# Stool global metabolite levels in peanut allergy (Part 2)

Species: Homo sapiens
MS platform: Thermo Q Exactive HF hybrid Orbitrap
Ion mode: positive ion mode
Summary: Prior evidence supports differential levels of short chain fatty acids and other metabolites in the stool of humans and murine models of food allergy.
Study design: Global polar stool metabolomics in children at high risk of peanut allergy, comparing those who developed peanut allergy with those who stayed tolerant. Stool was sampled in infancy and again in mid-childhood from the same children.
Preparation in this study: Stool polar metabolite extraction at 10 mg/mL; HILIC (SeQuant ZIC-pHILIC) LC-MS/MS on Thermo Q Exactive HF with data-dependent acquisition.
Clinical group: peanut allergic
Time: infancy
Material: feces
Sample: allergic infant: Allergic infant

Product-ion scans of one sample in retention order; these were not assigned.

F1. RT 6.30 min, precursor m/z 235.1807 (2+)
58.0659 6
86.0607 4
86.0971 100
87.0642 3
107.8763 1
235.1805 50

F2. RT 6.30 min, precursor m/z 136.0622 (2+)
67.0300 1
92.0248 1
94.0407 2
119.0356 10
136.0620 100

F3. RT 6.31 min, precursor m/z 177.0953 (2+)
70.0659 27
71.0498 26
71.0693 32
72.0532 30
75.1851 2
77.9436 2
78.5164 2
78.5224 2
78.5649 2
82.0431 2
82.0661 2
85.8254 2
86.3632 2
88.0765 13
89.0796 16
89.9140 2
107.8769 2
118.0587 2
130.0866 20
131.0696 14
131.0901 100
131.1259 7
134.0814 8
135.0847 20
136.0619 3
149.0235 2
160.0755 11
177.0941 21

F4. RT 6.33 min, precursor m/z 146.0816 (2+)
72.0815 7
72.7297 4
72.8018 5
75.8894 4
75.9404 4
77.9414 5
79.1815 6
79.2127 5
79.2214 4
79.2260 4
79.2699 4
79.2804 5
82.0658 24
86.0607 42
86.5745 5
86.5894 4
86.6509 5
91.0549 8
95.1004 4
100.0763 100
100.1125 6
118.0659 5
121.7827 5
128.0496 25
128.0711 26
129.0557 4
146.0811 54
154.2194 5

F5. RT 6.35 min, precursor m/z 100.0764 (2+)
55.0551 2
56.0504 12
72.0817 1
82.0660 4
100.0763 100

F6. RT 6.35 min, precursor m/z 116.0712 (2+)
55.0188 14
55.0551 3
56.0503 2
57.0343 2
58.9365 1
64.4166 1
70.0660 25
74.0063 1
74.0608 4
74.7785 1
75.0448 1
78.0652 1
78.0788 1
78.1197 1
78.1248 1
78.2351 1
81.6314 1
85.3172 1
89.3318 1
89.5129 1
93.9710 1
96.2238 1
98.0606 27
98.2780 1
98.4614 1
107.8783 1
116.0710 100
121.7850 1

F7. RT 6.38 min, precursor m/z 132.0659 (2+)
54.1259 4
66.9145 3
72.4806 4
75.5988 3
76.0400 3
77.9401 3
78.8783 3
78.9176 5
78.9225 5
78.9891 4
79.0120 4
82.4647 3
82.4702 3
85.6029 2
86.0608 5
86.0698 3
86.0970 21
86.2514 4
90.0556 100
94.6126 3
99.4347 3
107.8797 3
109.7206 4
111.3364 2
114.0636 3

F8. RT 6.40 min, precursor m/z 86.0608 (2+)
68.0504 1
69.0344 6
77.7938 1
77.9177 1
77.9450 1
81.3737 1
86.0608 100
89.1179 1
89.1490 1
96.2270 1
102.9900 1

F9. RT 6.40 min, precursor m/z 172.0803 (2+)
56.0505 1
58.9350 1
68.0502 1
69.0582 2
72.0451 1
77.9427 1
78.5366 1
78.5937 1
82.0652 2
83.0499 1
83.0736 6
84.0816 8
85.8409 1
89.8845 1
95.0613 1
96.0692 9
97.0717 20
98.0799 9
98.0973 1
112.0762 1
125.0709 7
126.0752 45
126.0915 67
144.1019 1
152.7040 1
154.0503 2
154.0864 2
172.0799 100

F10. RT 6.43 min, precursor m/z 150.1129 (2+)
70.0659 16
70.6922 1
72.7402 1
72.7503 1
72.7914 1
72.9084 1
77.9371 1
79.1992 1
79.2047 1
79.3601 1
82.7588 1
82.7777 1
86.3561 1
86.7426 1
86.7658 1
88.0763 11
90.8477 1
105.4247 1
106.0864 1
107.8675 1
107.8751 1
114.0916 4
121.7792 1
122.0609 1
132.1021 31
133.0748 1
150.1128 100
159.0560 1

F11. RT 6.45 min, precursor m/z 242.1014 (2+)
70.0659 1
80.0501 1
108.0449 3
109.0527 8
110.0605 3
112.0374 2
134.0605 4
136.0393 1
152.0710 11
153.0524 3
176.0710 1
196.0962 3
206.0809 1
224.0907 5
242.1012 100

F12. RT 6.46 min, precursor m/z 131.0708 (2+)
57.0345 11
57.0709 15
64.4118 4
67.0551 94
69.0707 45
70.6936 3
71.0501 18
71.0693 6
77.6930 4
77.7184 3
77.7228 5
77.7722 5
77.7905 4
81.2106 4
83.0500 16
84.9144 5
84.9436 5
85.0655 52
86.3573 4
88.9093 3
88.9405 3
88.9462 3
93.2262 4
95.0498 45
96.2210 4
97.8225 3
113.0602 100
131.0722 79

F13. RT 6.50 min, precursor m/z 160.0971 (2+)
55.0551 2
56.0504 4
82.0659 1
100.0763 100
101.0605 1
160.0970 3

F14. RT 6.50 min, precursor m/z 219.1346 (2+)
55.0551 5
56.0503 19
58.0662 3
72.0816 77
74.0609 100
77.6979 3
77.7487 4
77.7730 3
77.7995 3
77.8549 3
77.9093 3
77.9384 10
85.0966 3
85.1534 3
93.2850 3
107.8755 3
118.0866 21
120.0661 10
121.7801 3
125.4125 3
138.9455 3
173.1286 29
181.2010 3
184.4762 3
201.0948 3
201.1237 14
217.3548 3
219.1346 36

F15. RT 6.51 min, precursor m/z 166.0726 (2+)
55.0301 1
67.0302 1
69.0454 1
79.0298 1
94.0407 1
96.0565 1
107.0246 2
110.0720 1
121.0516 1
124.0508 7
142.0615 1
149.0460 13
166.0726 100

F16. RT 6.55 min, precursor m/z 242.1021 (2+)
80.0504 1
82.0660 1
108.0450 4
109.0528 13
110.0606 4
112.0381 1
134.0604 4
136.0396 2
138.0550 1
150.0916 1
152.0709 17
153.0524 1
176.0708 1
196.0966 3
206.0812 1
224.0914 4
242.1022 100

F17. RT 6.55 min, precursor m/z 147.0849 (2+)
64.9281 17
70.6959 4
74.5776 4
77.7555 5
77.8238 5
77.8334 4
77.8899 4
77.9891 5
81.2686 4
85.0289 5
85.0340 4
85.1558 4
86.0607 55
87.0640 100
88.9407 4
89.1294 4
93.3187 5
97.9262 4
98.1042 5
98.1247 5
101.0793 15
105.9524 4
107.8776 5
120.1975 4
121.7854 5
123.9644 39
130.0503 16
151.4370 5

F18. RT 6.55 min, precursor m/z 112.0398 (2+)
70.0659 1
84.0452 1
94.0295 3
95.0610 1
112.0399 100

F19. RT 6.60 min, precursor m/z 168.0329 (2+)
55.0551 1
58.9346 1
67.0549 1
94.0655 1
95.0611 1
96.0450 13
108.0115 4
122.0602 8
123.0681 6
126.0222 100
140.0712 6
140.0928 3
150.0552 9
151.0499 1
168.0316 4

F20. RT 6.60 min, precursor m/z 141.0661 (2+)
68.0504 3
95.0611 100
141.0660 28

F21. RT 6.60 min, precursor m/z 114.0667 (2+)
55.0188 1
56.9458 1
68.0502 7
69.0707 3
72.0452 6
72.0709 1
75.0551 1
77.7623 1
78.3497 1
78.3744 1
78.3797 1
78.4095 1
78.4717 1
78.4764 1
78.5500 1
79.0550 5
81.8988 1
82.0017 1
85.6592 1
85.7700 1
86.0610 1
86.0720 9
86.0968 1
86.3564 1
89.6856 1
96.0813 4
107.8730 1
114.0666 100

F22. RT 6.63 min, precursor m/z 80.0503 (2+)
53.0394 1
80.0502 100

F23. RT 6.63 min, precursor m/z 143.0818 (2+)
58.9347 1
68.0502 1
77.9385 1
78.0912 1
78.1010 1
78.1367 1
81.0455 81
82.0531 1
83.0612 1
85.3245 1
85.3631 1
85.4029 1
86.3613 1
89.4187 1
89.5062 1
93.6417 1
95.0610 50
96.2205 1
107.8768 1
120.7006 1
125.0712 53
131.9139 1
138.5611 1
143.0817 100
153.8647 1

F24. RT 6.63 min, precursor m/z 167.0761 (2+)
74.5946 1
77.8372 1
77.8758 1
77.9013 1
77.9441 1
81.3996 1
81.4056 1
85.0928 1
85.1455 1
85.1517 1
85.1724 1
86.3641 1
89.1408 1
93.4084 1
93.4146 1
93.4490 1
96.2256 1
107.8782 1
108.0284 1
121.0854 2
124.0515 3
125.0550 6
126.0219 3
134.0484 1
140.0345 1
143.0650 1
150.0501 11
167.0763 100

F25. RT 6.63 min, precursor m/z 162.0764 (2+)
56.0503 22
57.0345 5
58.0660 10
60.0453 18
74.0066 11
74.0248 3
74.0608 20
77.6480 3
77.6524 3
77.6780 3
77.7476 3
77.8113 3
84.0451 100
84.7954 3
85.0294 19
86.3667 3
88.0399 12
99.0448 4
102.0555 56
106.0503 41
116.0533 29
116.0710 90
116.1070 17
120.0120 12
120.0658 30
144.0657 73
162.0763 29
180.9522 3

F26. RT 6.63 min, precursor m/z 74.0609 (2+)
54.1256 2
54.1300 2
56.0504 87
57.0343 41
66.3078 2
66.3598 2
69.1483 2
70.6943 2
72.0398 3
72.0446 3
74.0609 100
77.8241 2
78.3366 2
78.3533 2
78.4160 2
78.4219 2
78.4423 4
78.4477 3
81.9436 2
81.9491 3
81.9712 3
85.7150 4
85.7384 3
85.7773 2
86.3618 3
89.6679 2

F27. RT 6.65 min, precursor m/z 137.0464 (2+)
72.7699 1
75.8436 1
75.9020 1
77.9395 1
79.1457 1
79.1912 1
79.2302 1
79.2357 1
79.2406 1
79.2881 1
79.2937 1
82.0409 1
82.7993 1
82.8639 1
86.3593 1
86.5819 1
86.6031 1
86.6086 1
86.6634 1
90.6813 1
94.0406 4
95.0485 1
99.8203 1
110.0353 8
110.3167 1
119.0359 6
137.0461 100
154.2520 1

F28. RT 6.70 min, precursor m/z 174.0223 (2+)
56.9802 5
68.0502 5
84.0451 1
86.0607 21
86.3625 1
87.0447 4
88.0761 3
110.0062 1
111.9856 7
111.9964 3
114.0553 16
128.0708 20
128.1071 2
129.9955 6
132.0656 13
138.0020 2
138.0122 4
138.0916 1
156.0115 100
156.0658 23
156.1021 7
174.0221 69

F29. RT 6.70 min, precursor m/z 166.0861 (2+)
55.0299 5
67.0300 5
69.0455 8
79.0298 7
93.0705 3
94.0406 6
96.0561 7
103.0547 17
107.0246 10
120.0811 100
121.0511 3
124.0508 41
142.0613 7
149.0461 90

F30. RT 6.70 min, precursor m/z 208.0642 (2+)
56.0504 10
60.0452 3
68.0503 7
74.0245 8
75.0271 2
85.1145 1
98.0606 34
102.0554 2
112.0760 3
113.0599 4
144.0657 100
146.0603 4
166.0532 11
172.0974 2
190.0536 4
190.1088 7
208.0638 6

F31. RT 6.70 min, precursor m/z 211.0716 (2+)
68.0504 22
68.5648 3
74.5250 2
77.8173 3
77.9374 3
78.0343 2
80.0502 25
85.0376 2
85.0481 3
86.3575 2
92.0502 11
94.0293 4
94.0657 29
95.0611 3
96.0451 19
98.0239 4
120.0446 15
122.0605 4
124.0397 23
137.0710 41
138.0552 8
148.0397 11
159.0513 2
165.0660 11
166.0500 100
170.0806 4
183.0766 60
193.0638 3

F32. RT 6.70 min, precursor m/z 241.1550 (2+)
58.0660 14
70.0661 3
78.5559 1
82.0895 1
84.0815 7
107.8764 1
151.0587 1
152.0708 1
195.0855 1
196.0981 1
241.1549 100

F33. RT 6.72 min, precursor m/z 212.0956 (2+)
58.0661 4
59.0506 1
70.0660 2
71.0506 1
72.0816 3
83.0613 1
88.0768 1
90.0919 3
95.0620 1
97.0298 1
98.0615 1
110.0718 6
123.0115 3
156.0771 3
166.0979 3
168.0703 1
171.0786 1
184.1087 3
194.0799 2
212.0966 100

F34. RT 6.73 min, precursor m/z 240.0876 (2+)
67.0551 1
71.5826 1
77.9442 1
77.9710 1
78.0428 1
78.1429 1
81.4548 1
81.5343 1
85.2280 1
85.3760 1
89.3885 1
93.7445 1
94.0659 5
98.3211 1
106.0657 1
107.8798 1
109.0522 1
122.0603 4
123.0682 16
138.0551 3
148.0759 3
150.0551 17
164.0706 1
166.0862 2
176.0705 2
194.0812 21
222.0757 5
240.0866 100

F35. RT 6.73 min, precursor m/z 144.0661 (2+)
55.0188 8
56.0505 7
68.0503 8
70.0659 13
74.5225 2
77.7738 3
77.7820 3
77.7976 2
77.8057 3
77.8872 2
77.9455 3
81.0455 12
81.2885 3
81.3023 3
82.0432 4
82.0488 22
84.0452 38
84.9982 2
85.0395 3
85.0657 2
93.3151 3
96.0642 16
96.2294 3
98.0606 100
121.7911 2
126.0751 23
144.0658 87
156.8200 3

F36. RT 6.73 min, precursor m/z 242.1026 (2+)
58.0660 1
80.0503 2
82.0660 1
106.0656 1
108.0447 5
109.0528 12
110.0606 5
134.0602 6
136.0396 3
138.0553 1
152.0709 17
176.0706 2
196.0967 4
206.0811 2
224.0918 4
242.1024 100

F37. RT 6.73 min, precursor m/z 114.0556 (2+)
55.0188 24
60.0453 10
68.0503 18
69.0707 15
72.0453 100
72.1791 3
75.1191 3
75.1865 5
78.3562 3
78.4187 3
78.4911 3
78.5964 4
79.0551 19
85.6637 3
85.7134 3
85.9093 3
86.0720 46
86.3705 3
96.0815 20
96.2345 3
97.0290 9
97.0655 5
104.0824 5
130.9026 3

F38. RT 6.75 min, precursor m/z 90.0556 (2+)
57.0292 6
58.9358 7
65.9004 5
72.0816 100
77.7843 8
77.7887 8
77.8167 6
77.8220 6
77.8313 8
77.9441 7
81.3140 8
81.3250 10
81.3376 8
81.5541 6
85.0167 8
90.0555 13
97.9680 7
102.7329 6

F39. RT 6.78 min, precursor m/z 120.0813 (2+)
53.0396 1
74.0609 1
77.0394 1
91.0550 5
93.0705 7
95.0496 2
103.0548 39
105.0454 2
118.0656 1
120.0812 100

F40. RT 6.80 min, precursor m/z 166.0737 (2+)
79.0551 2
91.0549 2
93.0705 3
103.0547 17
107.0495 1
120.0812 100
124.0506 2
131.0492 3
149.0460 3
149.0600 2
166.0725 20

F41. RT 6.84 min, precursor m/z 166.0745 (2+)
79.0551 2
91.0549 1
93.0706 3
103.0548 14
107.0495 1
120.0812 100
131.0494 3
149.0460 1
149.0600 2
166.0724 6

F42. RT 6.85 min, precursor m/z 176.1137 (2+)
56.0504 3
57.0345 2
68.0503 2
70.0660 21
71.0499 14
73.0530 2
84.0451 4
84.0816 6
86.0608 4
88.0763 8
90.0555 3
98.0607 3
98.0785 2
100.0762 1
100.0939 3
111.0815 17
112.0761 22
114.0731 1
129.1049 100
130.0501 2
130.0865 78
130.1227 9
134.0814 10
140.0705 3
140.0799 2
158.0073 2
158.0810 32
176.1132 9

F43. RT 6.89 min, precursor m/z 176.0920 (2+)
56.0504 1
68.0503 1
70.0659 8
71.0500 5
73.0530 1
84.0453 2
84.0814 2
85.0749 2
86.0608 2
88.0764 2
90.0555 2
98.0603 2
98.0785 2
100.0939 3
111.0815 17
112.0761 10
114.0731 2
129.1049 100
130.0865 29
130.1228 4
134.0813 3
140.0701 1
140.0808 3
158.0807 15
176.0919 8

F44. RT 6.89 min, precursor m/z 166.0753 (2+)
79.0550 3
91.0550 2
93.0706 4
103.0548 22
120.0812 100
131.0494 3
149.0594 1
166.0723 1

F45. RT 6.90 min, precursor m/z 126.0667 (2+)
54.0349 1
56.0503 2
81.0455 3
82.0291 1
83.0611 7
84.0449 1
108.0561 4
109.0401 11
126.0664 100

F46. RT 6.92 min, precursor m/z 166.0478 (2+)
79.0550 2
91.0549 2
93.0706 2
103.0548 15
107.0497 1
120.0812 100
131.0494 3
149.0598 2

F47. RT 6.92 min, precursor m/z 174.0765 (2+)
56.9803 3
68.0504 3
70.0661 7
77.9399 2
78.3417 2
81.8137 2
82.0659 23
84.0451 28
85.6010 2
85.6234 3
86.0608 29
89.5651 2
110.0063 2
110.0604 4
110.0970 8
111.9853 5
114.0554 17
128.0709 47
128.1069 17
129.0662 6
129.9966 3
131.9782 2
132.0656 13
138.0124 3
156.0116 69
156.0657 100
156.1025 9
174.0764 48

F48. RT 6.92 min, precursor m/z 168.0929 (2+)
78.5163 1
78.9679 10
79.0552 3
85.8110 1
93.0707 3
95.0772 2
96.0451 1
103.0546 16
104.0584 5
105.0614 13
109.0537 1
112.0400 4
120.0120 5
120.0812 100
121.0845 27
122.0603 3
122.0881 84
126.0222 5
126.0552 6
133.0557 4
140.0341 6
140.0711 4
150.0552 5
150.9888 3
151.0652 2
152.7622 1
152.7757 2
168.0905 13

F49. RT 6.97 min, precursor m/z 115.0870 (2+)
70.0660 100
97.0766 7
115.0870 28

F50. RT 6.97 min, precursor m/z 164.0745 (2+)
56.0502 2
58.0663 2
60.0453 22
61.0115 34
68.0500 2
69.0343 10
70.0659 100
75.1251 2
77.9375 2
84.0454 2
86.0604 12
87.0270 10
88.0400 6
96.2218 3
100.0250 11
104.0710 24
116.0710 35
118.0688 95
121.4412 2
122.0276 3
122.0713 4
122.0811 24
128.0709 3
133.0319 91
136.0759 2
146.0813 63
164.0738 77
180.6304 3

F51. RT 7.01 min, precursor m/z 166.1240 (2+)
79.0551 1
91.0549 1
93.0706 2
103.0547 11
107.0495 1
120.0812 100
131.0494 3
149.0598 2
